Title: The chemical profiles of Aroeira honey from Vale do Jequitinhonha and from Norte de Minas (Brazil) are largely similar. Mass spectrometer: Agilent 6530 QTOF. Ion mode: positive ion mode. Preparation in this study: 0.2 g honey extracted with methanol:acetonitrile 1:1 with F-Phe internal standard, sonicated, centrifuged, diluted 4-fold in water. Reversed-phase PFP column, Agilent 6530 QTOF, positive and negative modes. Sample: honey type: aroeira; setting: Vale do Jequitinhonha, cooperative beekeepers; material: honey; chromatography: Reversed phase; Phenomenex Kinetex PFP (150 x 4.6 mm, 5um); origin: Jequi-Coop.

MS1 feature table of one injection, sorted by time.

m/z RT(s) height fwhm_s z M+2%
121.100 482 1.5e3 6 - -
228.104 482 1.4e3 4 - -
309.098 483 3.5e3 5 - -
314.159 483 2.1e3 7 - -
120.954 483 1.5e3 33 - -
265.025 483 1.3e3 16 - -
267.158 483 2.7e3 3 - -
119.050 484 2.0e3 3 - -
339.097 484 1.5e3 3 - -
258.077 484 1.4e3 3 - -
209.153 484 1.0e3 5 - -
296.151 484 1.5e3 12 - -
363.119 484 1.3e3 26 - -
323.111 484 1.2e3 4 - -
358.148 484 1.0e3 5 - -
241.945 485 2.7e3 18 - -
122.968 485 1.8e3 6 - -
351.080 485 1.5e3 34 - -
338.148 485 1.0e3 7 - -
123.116 485 9.8e2 12 - -
192.102 485 2.9e3 5 - -
279.159 485 1.4e3 9 - -
295.113 485 1.1e3 5 - -
390.182 485 1.0e3 7 - -
368.104 486 1.3e3 5 - -
132.080 486 2.3e3 6 - -
227.125 486 2.2e3 5 - -
178.086 486 2.0e3 3 - -
149.061 486 1.8e3 10 - -
114.092 487 3.1e3 33 - -
104.051 487 1.4e3 6 - -
363.116 487 1.3e3 8 - -
391.205 487 1.1e3 5 - -
122.056 487 9.8e2 8 - -
132.045 487 3.3e3 4 - -
265.024 487 2.2e3 5 - -
323.076 487 1.7e3 5 - -
178.129 487 1.0e3 6 - -
242.094 488 2.2e3 3 - -
135.045 488 1.5e3 10 - -
223.061 488 1.3e3 5 - -
207.033 488 1.2e3 7 - -
217.105 488 1.1e3 13 - -
441.803 489 1.1e3 25 - -
310.130 489 1.0e3 6 - -
116.072 489 1.0e3 9 - -
320.187 489 2.3e3 5 - -
257.095 489 2.2e3 5 - -
354.120 489 1.2e3 5 - -
204.064 489 1.1e3 6 - -
144.102 489 1.1e3 9 - -
257.093 490 3.0e3 4 - -
105.070 490 2.2e3 4 - -
266.138 490 2.0e3 4 - -
287.111 490 1.0e3 3 - -
179.073 490 1.0e3 3 - -
201.103 491 4.1e3 4 - -
327.135 491 3.7e3 4 - -
152.903 491 1.7e3 9 - -
110.072 491 1.6e3 11 - -
266.142 491 1.2e3 3 - -
281.104 491 1.1e3 4 - -
134.941 491 1.1e3 9 - -
365.103 492 1.2e3 6 - -
303.145 492 1.5e3 6 - -
371.168 493 2.9e3 6 - -
565.272 493 1.1e3 5 - -
148.076 493 4.3e3 4 - -
381.146 493 2.9e3 52 - -
127.074 493 1.4e3 5 - -
216.979 493 1.3e3 7 - -
123.097 493 1.1e3 7 - -
261.044 493 1.0e3 6 - -
334.106 494 1.4e3 19 - -
122.057 494 1.0e3 7 - -
133.928 494 2.1e3 43 - -
325.273 494 1.1e3 31 - -
173.071 495 1.9e3 5 - -
152.982 495 1.3e3 27 - -
108.080 495 1.1e3 12 - -
114.066 495 1.0e3 8 - -
389.132 495 3.9e3 6 1 -
116.931 495 1.7e3 10 - -
332.118 495 1.5e3 5 - -
162.055 496 3.7e3 5 - -
225.110 496 2.8e3 8 - -
276.124 496 1.7e3 7 - -
183.099 496 1.1e3 5 - -
350.194 496 1.1e3 4 - -
146.060 496 3.5e3 6 - -
158.061 496 1.4e3 10 - -
324.109 496 1.4e3 5 - -
287.107 496 1.2e3 10 - -
218.065 496 1.2e3 5 - -
205.096 496 1.1e3 5 - -
188.071 497 3.2e3 8 - -
303.137 497 2.4e3 5 - -
135.044 497 2.2e3 5 - -
331.130 497 2.1e3 9 - -
324.165 497 1.8e3 13 - -
365.110 497 1.3e3 6 - -
165.064 497 1.1e3 5 - -
234.151 497 1.1e3 3 - -
347.088 497 1.0e3 7 - -
211.084 497 1.0e3 5 - -
943.993 497 9.8e2 22 - -
230.102 497 1.0e3 4 - -
306.155 498 1.7e3 7 - -
290.113 498 1.7e3 5 - -
378.117 498 1.7e3 6 - -
186.150 498 1.3e3 10 - -
149.060 498 1.2e3 4 - -
441.803 498 1.2e3 11 - -
223.065 498 1.2e3 6 - -
161.058 498 1.2e3 9 - -
321.145 498 1.9e3 9 - -
355.184 499 1.2e3 7 - -
185.110 499 1.1e3 7 - -
144.081 499 3.6e3 15 - -
410.136 500 1.8e3 4 - -
208.106 500 1.5e3 4 - -
217.106 500 1.3e3 9 - -
166.959 500 1.0e3 20 - -
272.189 500 9.8e2 6 - -
329.116 501 1.3e3 5 - -
350.138 501 1.9e3 4 - -
201.122 501 1.2e3 7 - -
141.002 501 1.1e3 9 - -
232.133 502 4.2e3 28 1 -
274.108 502 1.9e3 5 - -
297.239 502 1.8e3 11 - -
167.033 502 1.5e3 10 - -
279.160 502 1.4e3 12 - -
345.145 502 3.1e3 4 1 -
315.152 502 1.5e3 6 - -
273.189 502 1.3e3 7 - -
121.086 502 1.1e3 5 - -
429.240 502 1.1e3 4 - -
186.147 502 1.0e3 6 - -
223.096 502 9.9e2 8 - -
267.121 503 1.9e3 5 - -
124.041 503 1.6e3 5 - -
245.096 503 1.5e3 11 - -
210.116 503 1.3e3 4 - -
126.968 503 1.2e3 48 - -
156.079 503 1.1e3 5 - -
304.132 503 2.1e3 4 - -
463.171 503 1.4e3 9 1 -
319.128 504 1.3e3 5 - -
355.189 504 1.3e3 6 - -
122.056 504 1.1e3 6 - -
244.941 505 1.6e3 4 - -
382.148 505 1.3e3 11 - -
309.124 505 1.3e3 8 - -
394.301 505 1.1e3 7 - -
283.176 505 2.1e3 6 - -
151.111 505 1.1e3 14 - -
365.111 505 1.0e3 6 - -
234.151 506 1.0e3 10 - -
123.116 506 9.8e2 16 - -
289.093 506 1.1e3 11 - -
303.145 506 1.0e3 5 - -
499.143 507 3.0e3 5 - -
347.082 507 1.3e3 9 - -
279.160 507 1.7e3 3 - -
225.110 508 2.0e3 7 - -
135.045 508 2.0e3 4 - -
304.121 508 1.4e3 5 - -
507.265 508 1.3e3 4 - -
105.034 508 1.2e3 11 - -
372.173 508 1.0e3 8 - -
137.061 508 2.2e3 5 - -
179.070 508 1.4e3 15 - -
111.044 508 1.4e3 24 - -
217.102 508 1.4e3 5 - -
216.125 508 1.0e3 9 - -
116.072 509 2.0e3 3 - -
132.003 509 1.1e3 6 - -
318.115 509 1.0e3 8 - -
121.101 509 1.1e3 13 - -
153.136 509 1.1e3 5 - -
231.122 509 1.0e3 8 - -
208.134 509 1.0e3 7 - -
307.177 510 2.7e3 3 - -
133.066 510 9.9e2 6 - -
287.110 510 1.9e3 5 - -
137.964 510 1.5e3 9 - -
109.074 510 1.0e3 7 - -
279.155 511 1.1e3 5 - -
325.120 511 2.0e3 4 - -
128.050 511 1.5e3 4 - -
261.129 512 1.7e3 5 - -
171.057 512 1.6e3 3 - -
335.105 512 1.1e3 5 - -
297.029 512 1.0e3 3 - -
210.112 512 3.3e3 5 - -
324.148 512 2.5e3 7 - -
342.157 512 1.2e3 7 - -
297.241 512 1.1e3 4 - -
169.076 513 1.8e3 4 - -
